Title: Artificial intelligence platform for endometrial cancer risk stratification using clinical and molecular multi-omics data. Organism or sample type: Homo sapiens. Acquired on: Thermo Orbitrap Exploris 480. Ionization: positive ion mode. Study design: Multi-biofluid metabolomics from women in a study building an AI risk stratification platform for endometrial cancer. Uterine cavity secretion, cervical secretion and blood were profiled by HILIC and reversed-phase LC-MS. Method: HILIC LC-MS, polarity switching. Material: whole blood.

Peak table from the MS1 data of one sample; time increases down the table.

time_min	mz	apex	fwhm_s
0.67	354.264	2.1e6	3
0.67	680.557	1.9e6	3
0.67	457.352	1.2e6	6
0.67	655.499	1.1e6	3
0.67	451.378	1.1e6	5
0.67	166.159	9.9e5	3
0.67	159.117	9.6e5	16
0.67	99.055	9.6e5	5
0.67	161.082	8.4e5	6
0.67	113.046	8.2e5	5
0.67	114.066	8.2e5	7
0.67	226.144	7.7e5	4
0.67	103.131	7.3e5	33
0.67	153.127	7.2e5	7
0.67	384.238	7.0e5	3
0.67	502.410	6.9e5	3
0.67	175.098	6.3e5	5
0.67	157.076	5.7e5	7
0.67	455.314	5.4e5	5
0.67	148.087	4.9e5	3
0.69	336.253	5.6e6	3
0.69	665.424	4.5e6	2
0.69	381.311	2.5e6	5
0.69	137.071	2.1e6	5
0.69	436.353	1.6e6	3
0.69	370.257	1.6e6	3
0.69	255.113	1.3e6	6
0.69	301.216	1.3e6	5
0.69	269.165	1.1e6	5
0.69	147.055	1.1e6	6
0.69	196.170	1.0e6	3
0.69	169.076	1.0e6	3
0.69	247.094	9.7e5	6
0.69	441.336	9.2e5	7
0.69	163.098	8.8e5	4
0.69	180.138	8.8e5	4
0.69	185.128	8.0e5	3
0.70	186.112	5.5e6	3
0.70	630.478	5.3e6	3
0.70	627.467	4.6e6	3
